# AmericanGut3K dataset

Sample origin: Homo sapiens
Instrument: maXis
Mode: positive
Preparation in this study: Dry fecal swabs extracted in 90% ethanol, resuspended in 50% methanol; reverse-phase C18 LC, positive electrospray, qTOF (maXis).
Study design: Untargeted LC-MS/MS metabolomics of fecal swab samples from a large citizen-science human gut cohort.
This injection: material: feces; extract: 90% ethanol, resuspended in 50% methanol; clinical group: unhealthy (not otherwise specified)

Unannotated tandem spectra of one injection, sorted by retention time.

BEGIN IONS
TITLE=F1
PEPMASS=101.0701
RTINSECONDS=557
101.0706 100
81.9667 5
END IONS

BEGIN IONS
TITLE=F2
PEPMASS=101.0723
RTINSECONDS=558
101.0702 100
100.0768 10
101.1070 9
END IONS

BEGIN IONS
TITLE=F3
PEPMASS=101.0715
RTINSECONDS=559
101.0699 100
100.0758 8
101.0491 4
END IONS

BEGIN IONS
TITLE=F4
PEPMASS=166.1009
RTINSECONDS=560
166.0980 100
124.0864 47
125.0716 6
80.9521 2
124.0643 2
148.0908 2
84.0442 2
107.0571 2
END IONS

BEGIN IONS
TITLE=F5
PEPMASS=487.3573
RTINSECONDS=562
487.3618 100
485.3569 16
149.0506 10
168.0392 10
133.1022 8
148.9352 8
161.1310 7
415.1824 6
429.2631 6
321.2419 5
467.3807 5
END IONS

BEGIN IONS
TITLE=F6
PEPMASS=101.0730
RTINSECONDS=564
101.0699 100
100.0765 18
END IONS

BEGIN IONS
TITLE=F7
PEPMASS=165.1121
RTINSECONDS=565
124.0856 100
165.1151 52
84.0453 17
125.0855 14
83.0586 11
148.0869 9
125.0676 9
81.0438 5
149.0675 4
82.0651 4
137.1082 4
END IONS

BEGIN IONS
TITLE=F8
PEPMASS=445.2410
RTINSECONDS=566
445.2414 100
443.3324 84
399.2393 14
345.0990 8
82.9432 8
107.9671 7
206.8940 7
399.8630 7
101.0695 7
167.0616 6
123.0451 6
118.0636 6
194.0965 6
339.0069 5
341.1844 5
349.1985 5
400.2452 5
442.3085 5
215.0621 4
286.9851 4
443.4040 4
443.2473 4
END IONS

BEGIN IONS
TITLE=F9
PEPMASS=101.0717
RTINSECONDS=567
101.0712 100
76.8976 3
END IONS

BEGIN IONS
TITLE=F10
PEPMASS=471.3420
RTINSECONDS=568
468.9857 100
117.0939 82
368.3385 80
450.9452 68
203.1634 66
469.2733 66
468.2418 64
411.3235 60
147.0103 58
223.1014 52
469.3474 50
227.2087 48
283.2595 48
468.4024 48
469.3073 48
215.0276 46
397.3033 46
372.1510 44
468.5242 44
346.9756 42
468.1073 42
134.0303 38
END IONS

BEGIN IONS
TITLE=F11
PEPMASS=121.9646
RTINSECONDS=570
121.9667 100
78.6519 12
END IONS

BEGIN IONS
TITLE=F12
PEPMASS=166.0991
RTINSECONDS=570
166.0988 100
124.0865 86
125.0857 10
148.0866 8
84.0439 6
138.0950 4
108.0817 3
123.0819 3
107.0587 3
127.0509 3
113.0607 3
END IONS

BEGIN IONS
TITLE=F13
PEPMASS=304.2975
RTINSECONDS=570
302.3035 100
188.1282 69
168.0312 52
264.0430 50
167.0926 48
161.1102 44
91.0487 42
249.7564 42
262.8254 42
111.0509 40
191.1076 40
END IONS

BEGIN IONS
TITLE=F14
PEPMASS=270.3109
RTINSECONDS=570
230.1386 100
85.1025 98
227.2617 90
170.0743 88
211.0470 78
102.0659 71
83.0843 63
125.1288 61
233.0209 54
172.0927 46
147.0556 41
229.0998 41
END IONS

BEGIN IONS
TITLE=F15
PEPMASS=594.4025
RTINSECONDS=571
594.4058 100
310.3114 41
592.3826 16
307.2263 10
591.3227 10
221.1452 9
591.3445 9
87.0416 9
110.0578 9
186.8973 8
311.3047 8
571.9921 8
250.0825 8
115.0736 8
166.0925 7
577.5764 7
258.8838 7
504.5218 7
175.1319 7
99.0793 6
275.8797 6
285.2740 6
END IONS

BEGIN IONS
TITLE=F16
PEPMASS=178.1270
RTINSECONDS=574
119.0490 100
96.0798 54
149.0816 46
110.0969 42
136.0874 41
133.0697 38
120.0502 35
91.0550 32
137.0841 30
END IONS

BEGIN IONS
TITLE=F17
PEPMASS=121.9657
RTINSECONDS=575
121.9654 100
81.0446 12
98.9493 5
END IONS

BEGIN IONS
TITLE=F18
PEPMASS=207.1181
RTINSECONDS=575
148.0863 100
166.1033 82
150.0666 81
165.1154 62
124.0871 42
151.1265 22
189.1169 21
126.0738 17
149.0610 17
149.0879 13
END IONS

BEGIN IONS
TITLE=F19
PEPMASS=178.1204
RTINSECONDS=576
178.1221 100
119.0490 24
162.0446 8
91.0568 6
161.0809 5
135.0007 4
125.0821 4
END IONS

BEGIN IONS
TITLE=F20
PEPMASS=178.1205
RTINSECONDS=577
178.1227 100
119.0487 17
137.0773 8
91.0529 7
136.0897 7
162.1027 7
80.0276 6
135.0678 5
120.0449 5
149.9307 5
END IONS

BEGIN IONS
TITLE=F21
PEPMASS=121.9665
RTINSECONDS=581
121.9657 100
105.0672 8
END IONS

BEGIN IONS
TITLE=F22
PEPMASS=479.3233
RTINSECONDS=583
479.3215 100
98.9818 12
321.2462 7
477.2935 7
80.9456 5
130.0241 5
244.0964 5
91.0546 5
308.9807 5
339.2658 5
419.2315 5
267.1896 5
357.2177 5
175.1108 4
261.1431 4
477.0229 4
140.0648 4
297.0347 4
408.9413 4
323.1097 4
366.1698 4
436.9944 3
END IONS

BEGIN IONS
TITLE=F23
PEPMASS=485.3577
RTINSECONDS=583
485.3535 100
483.3677 15
198.1911 13
483.3997 12
318.9918 11
483.4404 11
190.9031 10
483.2687 10
104.9929 10
359.3293 9
135.0043 9
175.0811 9
318.8900 9
258.0454 9
482.4045 9
85.0623 8
203.0271 8
402.9958 8
316.0530 8
225.1170 7
343.2167 7
299.2370 7
END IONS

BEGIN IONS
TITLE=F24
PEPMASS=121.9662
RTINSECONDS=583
121.9655 100
95.0604 6
END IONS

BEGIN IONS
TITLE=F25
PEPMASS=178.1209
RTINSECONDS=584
178.1228 100
119.0507 11
136.0940 6
END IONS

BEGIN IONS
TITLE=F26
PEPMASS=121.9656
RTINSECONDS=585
121.9660 100
82.0645 5
83.0590 2
END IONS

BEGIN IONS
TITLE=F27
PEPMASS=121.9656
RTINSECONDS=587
121.9661 100
122.0968 11
122.0685 7
121.9444 5
121.0757 5
END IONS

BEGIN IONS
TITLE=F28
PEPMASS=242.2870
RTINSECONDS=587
242.2862 100
85.1014 12
228.1091 3
82.9437 3
187.0946 3
223.1030 3
98.1023 3
127.1518 2
160.0471 2
165.1606 2
201.1152 2
107.0481 2
107.9677 2
86.1040 2
END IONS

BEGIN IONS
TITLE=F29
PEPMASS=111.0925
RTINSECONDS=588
111.0909 100
108.5210 9
END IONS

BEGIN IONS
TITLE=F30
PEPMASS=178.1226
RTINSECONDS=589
178.1261 100
119.0502 19
137.0720 5
136.0365 5
119.0230 5
91.0560 4
160.1099 4
161.1112 4
END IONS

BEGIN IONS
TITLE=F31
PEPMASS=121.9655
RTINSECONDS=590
121.9656 100
122.0978 11
122.0704 9
END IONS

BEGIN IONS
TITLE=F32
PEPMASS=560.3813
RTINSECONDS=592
560.3804 100
158.9653 43
371.2455 35
515.3121 33
197.1155 30
281.2875 26
452.2665 26
165.0073 25
285.2955 25
357.0743 25
557.3697 25
256.9505 24
126.0511 23
183.8679 23
312.8217 23
376.3430 23
557.4471 23
101.0715 22
558.3510 22
272.1157 21
283.0498 20
297.1269 20
END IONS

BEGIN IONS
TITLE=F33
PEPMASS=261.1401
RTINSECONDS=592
126.0261 100
90.9799 76
206.1174 61
245.1640 61
138.0998 52
END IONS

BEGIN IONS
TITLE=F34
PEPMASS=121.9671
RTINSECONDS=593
121.9653 100
103.0879 4
83.0591 4
108.9372 3
END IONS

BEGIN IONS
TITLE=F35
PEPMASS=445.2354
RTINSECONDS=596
445.2396 100
443.3317 72
190.0229 20
341.2101 11
384.2726 10
399.2336 10
442.8291 10
132.9883 9
307.1896 9
107.9613 9
140.0638 9
243.9234 8
341.1742 8
277.9584 7
379.0450 7
207.9567 7
303.2383 7
400.2449 7
87.0426 7
104.0046 7
306.9278 7
403.1494 7
END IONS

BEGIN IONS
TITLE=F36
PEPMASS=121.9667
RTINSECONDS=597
121.9656 100
105.0708 2
96.0454 1
END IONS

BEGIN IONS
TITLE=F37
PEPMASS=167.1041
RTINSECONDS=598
124.0878 100
125.0906 13
110.0592 11
126.0518 8
126.0848 7
84.0412 7
83.0681 6
85.0396 6
126.1036 6
127.0590 5
97.0724 4
END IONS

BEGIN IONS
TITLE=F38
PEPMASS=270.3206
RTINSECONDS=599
85.1028 100
230.1425 76
187.1082 61
148.0899 49
132.9879 47
254.2487 44
217.1452 39
268.2541 39
104.0688 36
133.0721 36
END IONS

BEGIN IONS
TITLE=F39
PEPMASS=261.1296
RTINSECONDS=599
261.1278 100
90.9781 15
133.9889 7
187.0769 5
191.8987 5
116.8528 5
198.9516 5
END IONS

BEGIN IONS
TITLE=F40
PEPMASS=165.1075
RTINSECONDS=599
124.0870 100
165.1111 73
100.0854 9
83.0600 8
125.0897 8
125.0704 7
149.0733 7
148.0831 5
99.0947 5
END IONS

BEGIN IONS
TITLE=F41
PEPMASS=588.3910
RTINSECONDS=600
184.8829 100
545.4475 79
586.0553 79
233.0343 61
351.9586 57
439.1401 57
478.5124 57
256.2413 54
322.9915 54
294.9290 52
585.3379 52
586.5224 52
218.9157 48
278.8502 48
120.9876 45
275.9027 45
446.9575 43
135.1154 41
386.1624 39
541.9009 39
547.2793 39
557.9964 39
END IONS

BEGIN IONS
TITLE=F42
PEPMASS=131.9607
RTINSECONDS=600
121.9654 100
122.9647 12
87.0990 10
123.9635 5
END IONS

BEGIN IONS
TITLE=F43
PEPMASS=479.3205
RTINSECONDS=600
479.3234 100
124.9380 11
174.9406 11
336.9869 9
422.3331 9
87.0392 8
140.0546 8
213.0655 8
152.0057 8
233.0283 7
101.0674 6
125.0333 6
311.1307 6
322.9878 5
347.1079 5
376.9769 5
107.9668 5
158.9670 5
161.0948 5
410.9788 5
417.2472 5
459.2380 5
END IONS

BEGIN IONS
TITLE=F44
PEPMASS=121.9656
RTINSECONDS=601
121.9657 100
122.0956 13
122.0711 6
121.1050 3
121.0711 1
END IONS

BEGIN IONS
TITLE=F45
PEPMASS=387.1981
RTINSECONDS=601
387.1985 100
385.2599 42
341.2014 20
190.9072 11
218.9226 9
298.7737 8
163.1066 7
82.9400 6
262.9458 6
90.9784 6
185.8864 6
222.9756 6
294.1296 6
300.1512 6
195.0975 5
162.0435 5
148.0103 5
317.1976 5
END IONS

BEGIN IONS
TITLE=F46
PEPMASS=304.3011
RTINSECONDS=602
304.3022 100
212.2438 28
151.0116 14
170.0237 12
190.0172 10
219.0437 9
217.0757 9
191.0225 9
222.9736 8
286.0991 8
88.0792 8
219.0048 8
277.0456 8
302.2965 7
92.0560 6
169.0372 6
190.1335 6
249.1074 6
80.9461 6
91.0497 6
192.1427 5
248.0220 5
END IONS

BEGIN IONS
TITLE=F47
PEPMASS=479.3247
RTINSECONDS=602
479.3264 100
311.1317 14
168.0459 9
226.9560 7
240.1338 6
98.9845 6
90.9765 5
237.0480 5
435.3651 5
442.2226 5
333.0078 5
474.5053 5
152.1100 4
311.1080 4
80.9453 4
124.0878 4
325.1477 4
361.1666 4
410.1897 4
216.9195 4
353.8656 4
314.9523 4
END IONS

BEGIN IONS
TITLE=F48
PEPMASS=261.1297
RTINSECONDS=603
261.1292 100
203.1068 9
138.0993 8
90.9763 7
197.1247 7
217.0806 6
161.1040 6
228.1248 5
259.1104 5
147.0910 4
END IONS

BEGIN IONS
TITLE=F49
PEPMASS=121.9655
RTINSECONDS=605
121.9660 100
82.0663 6
120.0555 3
END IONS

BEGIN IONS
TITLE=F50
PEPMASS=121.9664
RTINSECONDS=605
121.9662 100
82.0283 2
END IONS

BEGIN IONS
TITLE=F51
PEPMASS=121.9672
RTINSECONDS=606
121.9653 100
103.9566 4
90.9351 2
82.0517 1
81.0447 1
END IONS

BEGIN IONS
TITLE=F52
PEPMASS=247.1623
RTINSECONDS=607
124.0856 100
148.0825 15
190.1195 8
188.0891 6
231.1444 6
245.1367 6
206.1358 5
205.0918 5
107.0592 5
207.1249 5
151.0139 4
END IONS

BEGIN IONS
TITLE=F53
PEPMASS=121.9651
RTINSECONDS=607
121.9656 100
122.0694 5
122.0988 3
END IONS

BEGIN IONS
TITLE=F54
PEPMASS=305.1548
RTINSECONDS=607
305.1552 100
212.2379 17
168.0389 16
190.0168 12
303.2322 11
156.0093 6
187.0026 6
170.0284 6
91.0564 6
303.1834 5
303.1462 5
END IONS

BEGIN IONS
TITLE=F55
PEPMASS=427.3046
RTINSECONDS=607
427.3038 100
90.9741 16
233.0351 10
357.2099 10
191.0236 7
255.1358 6
424.9247 6
338.3450 5
343.0266 5
247.1216 5
200.9218 5
280.0033 5
258.8910 4
315.1460 4
425.2109 4
184.8916 4
208.9095 4
386.9741 4
226.9446 3
264.1805 3
END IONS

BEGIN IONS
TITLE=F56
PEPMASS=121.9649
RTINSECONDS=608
121.9656 100
98.0525 1
END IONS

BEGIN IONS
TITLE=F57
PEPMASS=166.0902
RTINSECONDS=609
124.0865 100
125.0753 8
122.9654 5
108.0414 4
138.1015 4
148.0919 4
107.0582 4
83.0597 4
85.0505 4
80.9482 3
149.0891 3
END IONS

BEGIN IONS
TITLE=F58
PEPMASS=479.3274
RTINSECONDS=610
479.3242 100
243.9402 7
124.9345 7
98.9847 5
465.3107 4
212.0434 4
237.0240 4
89.0592 3
351.1991 3
317.2014 3
342.9243 3
393.1613 3
398.9834 3
476.4958 3
477.3030 3
116.9952 3
477.3419 3
168.0345 3
184.8863 3
432.9809 3
241.9661 2
175.0970 2
END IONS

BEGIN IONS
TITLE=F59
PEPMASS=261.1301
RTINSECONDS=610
261.1310 100
90.9765 8
204.1038 8
206.1170 6
192.0240 6
124.0888 5
END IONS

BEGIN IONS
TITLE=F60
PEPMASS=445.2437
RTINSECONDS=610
445.2405 100
443.2967 37
443.3398 20
233.0277 11
101.0721 8
285.1842 8
421.2074 7
184.8884 7
243.0459 7
242.9654 6
308.9589 6
321.1232 6
165.0908 6
140.0686 6
314.2748 6
359.0371 6
379.3222 6
178.0132 5
299.3553 5
309.1819 5
82.9434 5
274.1732 5
END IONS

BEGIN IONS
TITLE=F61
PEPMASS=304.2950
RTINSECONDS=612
190.0218 100
212.2396 63
91.0533 58
258.0080 43
302.2979 43
168.0429 35
213.2459 33
104.0111 28
137.1098 28
258.8254 23
122.0135 21
80.9438 19
141.0249 18
170.0324 18
203.1771 18
138.9048 15
191.0178 14
87.9766 13
244.8595 13
302.2690 13
END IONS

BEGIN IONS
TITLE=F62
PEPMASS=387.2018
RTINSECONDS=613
387.2028 100
385.2919 37
385.2610 32
318.2148 13
240.9820 9
341.2013 8
385.3416 7
248.9765 7
168.0310 6
357.1787 6
260.1190 6
201.0990 5
147.0178 5
147.9882 5
319.0044 5
320.9553 5
216.9244 5
259.1341 5
251.0027 4
END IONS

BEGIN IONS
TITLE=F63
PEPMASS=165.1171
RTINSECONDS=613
165.1131 100
124.0854 48
83.0632 15
123.0891 10
135.0193 8
148.0860 7
147.0935 6
138.0322 6
84.0418 5
149.0716 5
126.1258 5
149.1081 4
END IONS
